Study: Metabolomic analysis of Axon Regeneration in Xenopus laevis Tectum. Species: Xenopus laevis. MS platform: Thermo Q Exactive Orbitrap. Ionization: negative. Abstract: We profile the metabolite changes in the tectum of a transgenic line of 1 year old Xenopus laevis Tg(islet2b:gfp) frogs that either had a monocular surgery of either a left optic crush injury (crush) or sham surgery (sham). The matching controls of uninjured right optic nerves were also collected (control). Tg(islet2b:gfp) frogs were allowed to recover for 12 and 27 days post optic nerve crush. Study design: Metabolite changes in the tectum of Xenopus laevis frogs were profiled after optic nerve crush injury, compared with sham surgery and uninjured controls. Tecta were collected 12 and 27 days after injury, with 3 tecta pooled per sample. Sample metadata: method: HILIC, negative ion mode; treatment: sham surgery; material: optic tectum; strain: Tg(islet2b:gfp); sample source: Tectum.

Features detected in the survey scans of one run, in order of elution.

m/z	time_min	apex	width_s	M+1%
136.8621	8.25	7.9e3	12	-
174.9554	8.25	6.0e3	7	-
196.9465	8.25	4.5e3	3	-
208.9343	8.25	3.7e3	4	-
160.8413	8.35	3.7e4	4	-
162.8383	8.35	3.2e4	4	-
80.9736	8.35	1.9e4	4	-
164.8354	8.35	1.0e4	4	-
82.9706	8.35	7.1e3	4	-
102.9557	8.35	6.8e3	6	-
134.8639	8.35	5.3e3	4	-
82.9529	8.35	4.2e3	5	-
190.9280	8.35	4.2e3	5	-
160.8413	8.44	5.0e4	4	-
162.8383	8.44	4.1e4	4	-
164.8354	8.44	1.5e4	4	-
134.8639	8.44	7.3e3	5	-
80.9736	8.56	9.2e4	4	-
180.9724	8.56	4.4e4	3	-
208.0643	8.56	3.0e4	3	-
82.9529	8.56	2.2e4	8	-
128.9586	8.56	1.6e4	3	-
170.9435	8.56	1.3e4	3	-
210.0614	8.56	1.1e4	3	-
218.0932	8.56	9.6e3	3	-
174.9553	8.56	8.0e3	4	-
258.9161	8.56	7.2e3	3	-
129.9748	8.56	4.9e3	6	-
264.9347	8.56	4.5e3	7	-
196.9465	8.56	3.8e3	7	-
164.8354	8.58	7.6e4	3	-
172.0873	8.58	5.9e4	3	8
190.9279	8.58	2.1e4	6	-
170.8701	8.58	2.1e4	5	-
248.9605	8.58	1.6e4	3	-
208.9343	8.58	1.2e4	8	-
238.9316	8.58	9.4e3	5	-
136.8621	8.58	9.2e3	4	-
127.0002	8.58	7.4e3	4	-
316.9482	8.58	5.8e3	3	-
82.9707	8.67	4.5e3	6	-
160.8413	8.72	2.6e4	3	-
91.0024	8.75	1.1e5	8	-
164.8354	8.75	4.6e4	6	-
172.0873	8.75	4.0e4	9	11
208.0643	8.75	2.2e4	9	7
80.9736	8.75	1.3e4	9	-
170.9435	8.75	7.9e3	8	-
208.9343	8.75	7.6e3	7	-
160.8413	8.79	1.4e5	7	3
112.9845	8.79	1.2e5	9	-
180.9724	8.79	2.3e4	6	-
105.0181	8.79	1.3e4	6	-
248.9606	8.79	1.1e4	8	-
128.9585	8.79	8.1e3	9	-
180.8990	8.79	5.9e3	10	-
174.9555	8.79	5.3e3	8	-
218.0933	8.79	4.4e3	13	-
127.0002	8.79	4.4e3	6	-
235.0836	8.79	3.7e3	8	-
132.8669	8.81	1.9e4	8	-
190.9279	8.81	1.2e4	6	-
170.8702	8.81	1.2e4	10	-
158.9777	8.81	9.4e3	10	-
172.8672	8.81	9.2e3	8	-
136.8621	8.81	4.9e3	9	-
166.8324	8.81	4.7e3	12	-
258.9161	8.81	3.9e3	9	-
80.9736	8.84	4.1e4	4	-
82.9707	8.84	1.4e4	4	-
102.9556	8.84	1.2e4	9	-
105.0182	8.84	1.1e4	4	-
82.9529	8.84	8.1e3	9	-
92.0058	8.84	8.1e3	6	-
180.9724	8.91	1.7e4	7	-
132.8669	8.91	1.0e4	4	-
134.8639	8.91	7.5e3	7	-
162.8383	9.00	1.5e5	4	-
112.9845	9.00	1.4e5	4	-
164.8354	9.00	4.6e4	5	-
105.0182	9.00	3.8e4	4	-
172.0873	9.00	3.1e4	4	-
208.0643	9.00	2.2e4	4	-
180.9725	9.00	2.1e4	4	-
190.9280	9.00	1.7e4	9	-
132.8669	9.00	1.6e4	4	-
158.9777	9.00	1.5e4	4	-
128.9586	9.00	1.3e4	5	-
158.8459	9.00	8.8e3	6	-
210.0614	9.00	7.1e3	6	-
174.9554	9.00	6.4e3	7	-
164.8354	9.10	6.3e4	5	-
172.0873	9.10	4.1e4	4	-
80.9736	9.10	3.3e4	3	-
180.9725	9.10	2.9e4	4	-
158.9778	9.10	2.8e4	4	-
208.0644	9.10	2.1e4	4	16
226.9658	9.10	1.0e4	5	-
248.9606	9.10	9.6e3	4	-
174.9554	9.10	7.6e3	5	-
160.8412	9.17	1.0e5	4	-
80.9736	9.17	4.8e4	4	-
105.0182	9.17	2.4e4	3	-
82.9707	9.17	2.0e4	4	-
102.9557	9.17	1.4e4	5	-
92.0058	9.17	1.2e4	4	-
218.0933	9.17	5.9e3	7	-
112.9845	9.19	1.2e5	5	3
164.8354	9.19	5.1e4	4	-
180.9725	9.19	2.1e4	4	-
158.9777	9.19	2.0e4	4	-
170.8701	9.19	2.0e4	8	-
132.8669	9.19	1.9e4	5	-
208.0643	9.19	1.5e4	4	-
190.9279	9.19	1.4e4	8	-
248.9606	9.19	1.3e4	4	-
128.9585	9.19	9.8e3	4	-
210.0614	9.19	8.1e3	9	-
174.9555	9.19	5.7e3	4	-
170.9435	9.19	5.4e3	5	-
127.0003	9.19	4.8e3	4	-
235.0836	9.19	4.5e3	12	-
136.8621	9.19	4.4e3	4	-
316.9481	9.21	4.5e3	5	-
80.9736	9.29	3.6e4	4	-
92.0058	9.29	7.8e3	5	-
82.9529	9.29	7.0e3	6	-
164.8354	9.33	4.8e4	5	-
258.9161	9.33	5.0e3	17	-
134.8639	9.38	9.4e3	7	-
102.9556	9.42	1.0e4	4	-
112.9845	9.45	1.1e5	5	-
105.0182	9.45	2.7e4	8	-
119.0339	9.45	5.2e3	10	-
162.8383	9.47	1.3e5	4	-
160.8413	9.47	9.6e4	3	-
164.8354	9.47	3.9e4	5	-
172.0874	9.47	3.3e4	4	10
158.9778	9.47	2.0e4	4	14
208.0644	9.47	1.9e4	8	14
132.8669	9.47	1.6e4	8	-
190.9280	9.47	1.0e4	6	-
134.8643	9.47	8.2e3	15	-
91.0025	9.54	6.9e4	4	-
180.9725	9.54	1.8e4	4	-
170.8702	9.54	1.4e4	14	-
172.8672	9.54	9.7e3	19	-
158.8459	9.54	8.3e3	17	-
180.8991	9.54	6.3e3	20	-
148.9489	9.54	5.5e3	23	-
210.0614	9.54	5.2e3	10	-
204.9438	9.54	4.5e3	19	-
163.8388	9.54	3.7e3	24	-
162.8384	9.66	1.0e5	5	-
160.8413	9.66	1.0e5	4	-
172.0874	9.66	3.6e4	4	-
164.8354	9.66	3.0e4	5	-
158.9778	9.66	2.5e4	4	-
180.9725	9.66	2.5e4	3	-
208.0644	9.66	1.9e4	3	-
132.8669	9.66	1.8e4	6	-
208.9344	9.66	1.6e4	4	-
248.9607	9.66	1.4e4	4	-
128.9586	9.66	1.1e4	10	-
172.9936	9.66	9.4e3	21	-
174.9555	9.66	9.1e3	16	-
170.9436	9.66	7.7e3	4	-
127.0003	9.66	6.5e3	9	-
170.8325	9.66	5.8e3	5	-
119.9459	9.66	5.6e3	13	-
136.8622	9.66	5.2e3	13	-
119.0339	9.66	5.1e3	7	-
210.9314	9.66	4.6e3	7	-
316.9482	9.66	4.5e3	7	-
168.8356	9.66	4.0e3	14	-
216.9370	9.66	3.9e3	23	-
235.0836	9.66	3.8e3	10	-
238.9317	9.66	3.7e3	31	-
130.9564	9.66	3.7e3	14	-
129.9748	9.66	3.7e3	5	-
140.9852	9.66	3.7e3	7	-
80.9736	9.68	5.4e4	4	-
102.9556	9.68	1.6e4	6	-
112.9845	9.75	1.4e5	4	-
80.9736	9.75	6.5e4	4	-
164.8354	9.75	5.0e4	6	-
172.0874	9.75	2.7e4	4	-
208.0644	9.75	2.1e4	4	-
180.9725	9.75	1.9e4	4	-
158.9778	9.75	1.7e4	6	-
190.9280	9.75	1.7e4	7	-
132.8669	9.75	1.6e4	6	-
92.0058	9.75	1.6e4	7	-
172.8672	9.75	1.1e4	9	-
134.8639	9.75	1.0e4	8	-
204.9438	9.75	7.9e3	8	-
248.9607	9.75	7.5e3	4	-
210.0615	9.75	7.2e3	6	-
93.0067	9.75	5.9e3	13	-
91.0024	9.91	3.1e4	3	-
80.9736	9.92	3.4e4	5	-
105.0182	9.92	3.2e4	5	-
208.0643	9.92	1.2e4	4	-
92.0058	9.92	9.5e3	4	-
218.0933	9.92	3.9e3	8	-
190.9279	9.96	1.6e4	6	-
180.8990	9.96	6.0e3	5	-
112.9845	9.99	1.3e5	7	3
172.0874	9.99	3.9e4	7	11
174.9555	9.99	2.6e4	7	-
180.9725	9.99	2.2e4	5	-
132.8669	9.99	2.1e4	7	-
170.8702	9.99	1.7e4	5	-
158.9778	9.99	1.5e4	8	-
128.9586	9.99	1.0e4	9	-
188.9713	9.99	9.5e3	5	-
127.0003	9.99	8.7e3	5	-
421.2272	9.99	8.3e3	8	-
210.0615	9.99	8.2e3	9	-
242.9435	9.99	8.1e3	5	-
248.9606	9.99	7.9e3	9	-
235.0836	9.99	4.4e3	9	-
226.9659	9.99	4.2e3	8	-
162.8383	10.11	1.9e4	4	-
160.8413	10.11	1.7e4	4	-
174.9555	10.11	1.1e4	4	-
132.8669	10.11	4.9e3	5	-
91.0024	10.17	2.0e4	8	-
160.8412	10.24	2.3e4	8	-
112.9845	10.29	8.6e4	4	-
162.8383	10.29	5.4e4	5	-
105.0182	10.29	5.2e4	5	-
180.9725	10.29	1.1e4	4	-
132.8669	10.29	8.3e3	5	-
112.9845	10.36	1.3e5	3	-
80.9736	10.36	7.3e4	5	-
92.0058	10.36	2.0e4	10	-
104.9527	10.36	6.1e3	10	-
160.8413	10.38	1.5e5	5	-
174.9555	10.38	6.4e4	6	-
172.0874	10.38	4.7e4	5	-
188.9712	10.38	3.0e4	4	-
208.0644	10.38	2.6e4	5	-
132.8669	10.38	2.3e4	4	-
180.9725	10.38	2.1e4	5	-
421.2272	10.38	1.4e4	5	-
204.9438	10.38	1.2e4	6	-
134.8640	10.38	1.2e4	4	-
127.0003	10.38	1.2e4	7	-
134.8651	10.38	9.7e3	5	-
119.0339	10.38	9.6e3	6	-
210.0615	10.38	8.8e3	8	12
256.9594	10.38	8.7e3	4	-
248.9606	10.38	7.7e3	10	-
136.8622	10.38	6.5e3	5	-
105.9593	10.38	3.7e3	4	-
91.0024	10.48	3.0e4	6	-
112.9845	10.55	9.1e4	4	-
80.9736	10.55	5.0e4	4	-
162.8383	10.55	4.4e4	7	-
160.8413	10.55	4.2e4	5	-
174.9554	10.55	3.0e4	5	-
208.0644	10.55	1.8e4	5	-
92.0058	10.55	1.3e4	7	-
119.0339	10.55	7.8e3	7	-
421.2271	10.55	7.4e3	6	-
242.9435	10.55	7.1e3	5	-
134.8639	10.55	6.8e3	4	-
160.8414	10.76	1.2e5	4	-
174.9555	10.76	7.4e4	5	-
80.9736	10.76	5.7e4	4	-
172.0874	10.76	5.1e4	4	-
105.0182	10.76	4.8e4	4	-
208.0645	10.76	3.2e4	4	-
132.8669	10.76	2.7e4	4	-
180.9725	10.76	2.5e4	4	-
248.9607	10.76	8.2e3	6	-
160.8413	10.85	1.3e5	7	-
132.8669	10.85	2.7e4	4	-
134.8639	10.85	1.7e4	4	-
128.9585	10.85	1.2e4	5	-
105.0182	10.90	1.0e5	6	3
80.9736	10.90	7.2e4	5	-
164.8354	10.90	6.0e4	13	-
180.9725	10.90	2.3e4	8	-
119.0339	10.90	1.8e4	6	-
92.0058	10.90	1.7e4	13	-
102.9557	10.90	1.5e4	6	-
94.9894	10.90	1.2e4	9	-
93.0067	10.90	7.8e3	9	-
107.9927	10.90	4.9e3	13	-
174.9555	10.92	8.8e4	8	-
172.0874	10.92	6.3e4	5	10
208.0644	10.92	3.8e4	8	-
134.8640	10.92	2.2e4	3	-
127.0003	10.92	2.0e4	8	-
421.2272	10.92	1.5e4	13	-
208.9343	10.92	1.4e4	12	-
235.0836	10.92	9.4e3	14	-
242.9436	10.95	2.0e4	9	-
190.9280	10.95	1.8e4	7	-
164.9266	10.95	1.7e4	15	-
210.0615	10.95	1.3e4	17	-
178.9424	10.95	6.9e3	9	-
166.9237	10.95	6.5e3	13	-
232.9147	10.95	6.1e3	9	-
161.8417	10.95	6.0e3	6	-
186.8831	10.95	5.6e3	6	-
189.9311	10.95	5.1e3	15	-
168.8356	10.95	4.8e3	9	-
324.9471	10.95	4.7e3	7	-
332.9458	10.95	4.4e3	17	-
258.9160	10.95	4.4e3	9	-
172.8296	10.95	4.1e3	9	-
218.9597	10.95	3.9e3	6	-
113.9879	10.95	3.9e3	13	-
246.9305	10.95	3.8e3	6	-
146.9651	10.95	3.7e3	9	-
134.8639	11.00	2.3e4	4	-
197.8075	11.00	6.4e3	8	-
105.0182	11.14	7.1e4	4	-
172.0874	11.14	7.1e4	4	11
164.8354	11.14	5.9e4	4	-
174.9555	11.14	5.1e4	4	-
132.8669	11.14	4.8e4	4	-
208.0644	11.14	4.1e4	4	-
119.0339	11.14	2.9e4	6	-
134.8639	11.14	2.7e4	3	-
180.9725	11.14	2.7e4	4	-
127.0003	11.14	2.4e4	5	-
134.8651	11.14	2.1e4	8	-
82.9707	11.14	1.7e4	4	-
170.8702	11.14	1.6e4	5	-
128.9586	11.14	1.5e4	5	-
235.0837	11.14	1.4e4	4	-
136.8622	11.14	1.4e4	8	-
248.9607	11.14	1.2e4	5	-
158.8460	11.14	1.2e4	5	-
210.0615	11.14	1.1e4	4	-
242.9436	11.14	1.1e4	6	-
164.9266	11.14	1.0e4	7	-
172.8673	11.14	8.3e3	8	-
218.0934	11.14	7.9e3	4	-
194.9883	11.14	7.2e3	5	-
189.8576	11.14	5.7e3	5	-
262.9765	11.14	5.5e3	6	-
91.0025	11.21	1.2e5	4	-
132.8669	11.21	3.4e4	5	-
134.8639	11.21	2.2e4	14	-
105.0182	11.27	8.9e4	6	-
208.0644	11.27	2.2e4	4	-
92.0058	11.27	1.6e4	7	-
94.9893	11.27	1.0e4	6	-
242.9436	11.27	6.0e3	7	-
93.0067	11.27	6.0e3	7	-
190.9279	11.32	1.0e4	6	-
128.9586	11.32	7.8e3	7	-
112.9845	11.34	1.0e5	4	-
170.8702	11.34	2.8e4	5	-
174.9555	11.34	2.5e4	7	-
172.8672	11.34	1.8e4	5	-
188.9713	11.34	1.4e4	8	-
421.2272	11.34	1.2e4	8	-
180.8991	11.34	1.0e4	7	-
82.9529	11.39	2.0e4	4	-
105.9593	11.41	3.7e4	4	-
82.9707	11.41	8.0e3	6	-
187.8604	11.41	5.8e3	5	-
193.8151	11.46	7.5e3	6	-
178.9767	11.48	2.3e4	4	-
352.0730	11.48	1.3e4	3	-
148.9517	11.48	1.2e4	4	-
336.0783	11.48	6.5e3	4	-
198.8079	11.48	5.2e3	6	-
134.8639	11.49	1.2e5	9	-
134.8651	11.49	7.7e4	9	-
164.8354	11.49	6.7e4	12	-
136.8621	11.49	5.3e4	18	-
105.9593	11.49	5.0e4	9	-
136.8610	11.49	2.3e4	14	-
158.8459	11.49	1.5e4	9	-
157.8715	11.49	1.0e4	4	-
138.8592	11.49	7.8e3	7	-
161.8417	11.49	5.9e3	12	-
159.8686	11.49	4.2e3	10	-
80.9736	11.51	3.8e4	8	-
105.0182	11.53	5.8e3	5	-
305.9636	11.53	4.2e3	8	-
208.9343	11.53	4.0e3	12	-
224.8033	11.53	3.7e3	19	-
186.1031	11.56	4.7e3	9	-
82.9529	11.60	6.1e4	9	-
128.9586	11.60	3.7e3	9	-
160.8417	11.61	9.4e4	4	-
157.8718	11.61	9.4e3	15	-
107.9927	11.61	4.3e3	5	-
164.8354	11.63	1.5e5	4	-
174.9555	11.63	4.2e4	4	-
105.0182	11.63	3.2e4	3	-
155.8733	11.63	2.5e4	27	-
